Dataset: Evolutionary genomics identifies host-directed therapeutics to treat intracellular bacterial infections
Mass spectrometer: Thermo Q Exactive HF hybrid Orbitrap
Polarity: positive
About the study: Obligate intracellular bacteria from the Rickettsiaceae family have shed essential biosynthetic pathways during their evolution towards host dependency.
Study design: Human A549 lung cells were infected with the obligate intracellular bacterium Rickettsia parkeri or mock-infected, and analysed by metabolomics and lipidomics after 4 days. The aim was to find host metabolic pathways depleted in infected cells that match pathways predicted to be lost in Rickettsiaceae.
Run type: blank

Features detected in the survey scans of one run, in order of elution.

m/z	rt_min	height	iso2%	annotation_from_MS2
231.0838	0.41	1.4e6	-
315.2527	0.41	1.1e6	-
337.2345	0.42	2.3e6	-
432.2800	0.42	1.8e6	-
275.1098	0.42	8.6e5	-
476.3062	0.42	7.3e5	-
482.4049	0.42	7.1e5	-	C25H56NO7+
438.3786	0.42	6.8e5	-
250.1775	0.42	6.0e5	-
226.9513	0.42	5.7e5	-
526.4311	0.42	5.5e5	-	C27H60NO8+
468.3892	0.42	4.7e5	-
520.3321	0.42	4.6e5	-
335.1250	0.42	4.5e5	-
570.4574	0.42	4.4e5	-
344.2275	0.43	6.2e6	2	C14H30O8 [M+NH4]+
388.2538	0.43	6.2e6	3	C16H34O9 [M+NH4]+
239.1487	0.43	4.4e6	-	C10H23O6+
261.1306	0.43	4.0e6	-
283.1749	0.43	2.4e6	-	C12H27O7+
300.2014	0.43	2.2e6	-	C12H30NO7+
327.2010	0.43	1.6e6	-
305.1567	0.43	1.6e6	-
425.2870	0.43	1.2e6	-
349.1830	0.43	1.1e6	-
353.1567	0.43	9.9e5	-
359.2397	0.43	9.4e5	-
273.1669	0.43	8.8e5	-	C12H26NaO5+
393.2092	0.43	8.7e5	-
331.2087	0.43	8.4e5	-
309.1306	0.43	8.4e5	-
231.1202	0.43	8.3e5	-
420.3317	0.43	7.6e5	-
233.0784	0.43	7.3e5	-
270.9774	0.43	6.7e5	-
371.2273	0.43	6.4e5	-
368.4248	0.43	6.0e5	-
309.2267	0.43	5.0e5	-
275.1463	0.43	4.7e5	-
317.1931	0.43	4.5e5	-
419.1885	0.43	4.5e5	-
311.0888	0.43	4.4e5	-
351.0989	0.43	4.3e5	-
261.1114	0.44	1.8e6	-
295.1150	0.44	1.3e6	-
357.1517	0.44	1.1e6	-
260.1151	0.44	4.5e5	-
345.1517	0.46	1.3e6	-
267.1800	0.46	8.5e5	-	C12H27O6+
352.1963	0.46	7.3e5	-
235.1803	0.46	6.8e5	-
328.2326	0.46	6.3e5	-
372.2590	0.46	6.2e5	-
339.1412	0.46	6.0e5	-
253.1645	0.46	5.9e5	-	C11H25O6+
342.2483	0.46	5.9e5	-
386.2745	0.46	5.6e5	-
223.1539	0.46	4.8e5	-
374.2535	0.46	4.7e5	-
281.1955	0.46	4.5e5	-
306.1907	0.46	4.3e5	-
329.1568	0.47	2.5e6	-
336.2012	0.47	1.7e6	-
318.1908	0.47	1.2e6	-
290.1594	0.47	1.1e6	-	C13H24NO6+
334.1857	0.47	1.1e6	-	C15H28NO7+
341.1569	0.47	1.1e6	-
332.1699	0.47	9.2e5	-
422.2383	0.47	8.5e5	-
332.2062	0.47	7.2e5	-
346.1855	0.47	6.8e5	-
324.2013	0.47	6.1e5	-
415.1939	0.47	6.1e5	-
350.1804	0.47	5.9e5	-
366.2119	0.47	5.7e5	-
368.2277	0.47	5.6e5	-
343.1732	0.47	5.6e5	-
358.2430	0.47	4.9e5	-
398.2382	0.47	4.9e5	-
420.2950	0.47	4.8e5	-
362.1808	0.47	4.6e5	-
327.1413	0.47	4.4e5	-
348.2014	0.48	1.3e6	-
338.2170	0.48	1.3e6	-
350.2169	0.48	1.3e6	-
364.2326	0.48	1.2e6	-	C17H34NO7+
380.2276	0.48	1.1e6	-
390.2120	0.48	1.1e6	-
408.2229	0.48	1.1e6	-
378.2121	0.48	9.7e5	-
403.1938	0.48	9.5e5	-
410.2383	0.48	8.6e5	-
364.1964	0.48	8.3e5	-
376.1964	0.48	8.1e5	-
360.2011	0.48	7.4e5	91
420.2234	0.48	7.2e5	-
242.1748	0.48	7.0e5	-
466.2650	0.48	6.8e5	-
346.2221	0.48	6.7e5	-
424.2539	0.48	6.5e5	-
304.1751	0.48	6.5e5	-
406.2076	0.48	5.6e5	-
394.2070	0.48	5.1e5	-
402.2845	0.48	4.9e5	-
426.2696	0.48	4.6e5	-
408.2955	0.48	4.5e5	-
448.3269	0.48	4.4e5	-
412.2543	0.48	4.3e5	-
273.1670	0.48	1.3e6	-	C12H26NaO5+
352.2326	0.48	1.2e6	-	C16H34NO7+
404.2278	0.48	9.2e5	-
406.2796	0.48	7.2e5	-
438.2696	0.48	6.5e5	-
313.1622	0.48	6.2e5	-
454.2647	0.48	5.6e5	-
251.1851	0.49	2.3e6	-
432.2236	0.49	4.6e5	-
464.2491	0.50	5.9e5	-
452.2490	0.50	5.7e5	-
393.2313	0.50	4.4e5	-
350.1977	0.51	8.8e5	-
320.2064	0.51	7.8e5	-
348.2377	0.51	7.3e5	-
378.2486	0.51	6.2e5	-
446.2386	0.51	6.2e5	-
355.1530	0.51	5.9e5	-
422.2747	0.51	5.8e5	-
460.2546	0.51	5.3e5	-
334.2220	0.51	5.1e5	-
416.2279	0.51	5.1e5	-
321.2268	0.51	4.4e5	-
309.2269	0.51	4.7e6	-	C15H33O6+
406.2435	0.51	1.4e6	24
434.2386	0.51	1.2e6	-
374.2171	0.51	1.0e6	-	C18H32NO7+
326.2534	0.51	7.7e5	-
402.2485	0.51	7.5e5	-
492.2804	0.51	7.1e5	-
392.2642	0.51	6.8e5	-	C19H38NO7+
480.2804	0.51	6.7e5	-
413.1781	0.51	6.6e5	-
411.1990	0.51	6.3e5	-
325.1623	0.51	6.1e5	-
478.2649	0.51	5.5e5	-
379.1725	0.51	5.4e5	-
457.2044	0.51	4.7e5	-
409.1833	0.51	4.7e5	-
383.1677	0.51	4.6e5	-
226.1801	0.52	7.6e6	-	C13H24NO2+
392.2278	0.52	2.2e6	-	C18H34NO8+
244.1907	0.52	2.2e6	-	C13H26NO3+
266.1725	0.52	1.9e6	-
420.2591	0.52	1.7e6	-
376.2328	0.52	1.7e6	49	C18H34NO7+
397.1833	0.52	1.4e6	-
436.2542	0.52	1.4e6	16
432.2594	0.52	1.3e6	16
418.2434	0.52	1.3e6	18
331.2090	0.52	1.3e6	-	C15H32NaO6+
448.2543	0.52	1.2e6	-
362.2171	0.52	1.1e6	63
462.2696	0.52	1.1e6	-
450.2699	0.52	1.1e6	-
388.2329	0.52	1.0e6	-
464.2853	0.52	1.0e6	-
448.2902	0.52	9.8e5	-
446.2749	0.52	8.4e5	24
506.2961	0.52	8.1e5	-
418.2795	0.52	8.0e5	35
471.2202	0.52	7.8e5	-
476.3218	0.52	7.6e5	-
399.1992	0.52	7.4e5	-
439.1938	0.52	6.8e5	-
387.1993	0.52	6.7e5	-
341.1954	0.52	6.4e5	-
367.1728	0.52	6.1e5	-
522.2910	0.52	6.1e5	-
494.2961	0.52	5.9e5	-
437.2147	0.52	5.9e5	-
508.2757	0.52	5.8e5	-
529.2615	0.52	5.7e5	-
474.3058	0.52	5.6e5	-
497.2357	0.52	5.5e5	-
358.2221	0.52	5.1e5	-
474.2698	0.52	5.1e5	-
492.3163	0.52	5.0e5	-
444.2956	0.52	5.0e5	-
427.1944	0.52	4.9e5	-
513.2309	0.52	4.8e5	-
430.2801	0.52	4.7e5	-
520.3122	0.52	4.7e5	-
457.2412	0.52	4.6e5	-
524.3071	0.52	4.5e5	-
404.2640	0.53	1.3e6	-	C20H38NO7+
390.2484	0.53	1.1e6	-
401.1783	0.53	1.1e6	-
381.1883	0.53	1.0e6	-	C18H30NaO7+
434.2749	0.53	1.0e6	-
459.2201	0.53	1.0e6	-
425.2147	0.53	1.0e6	-
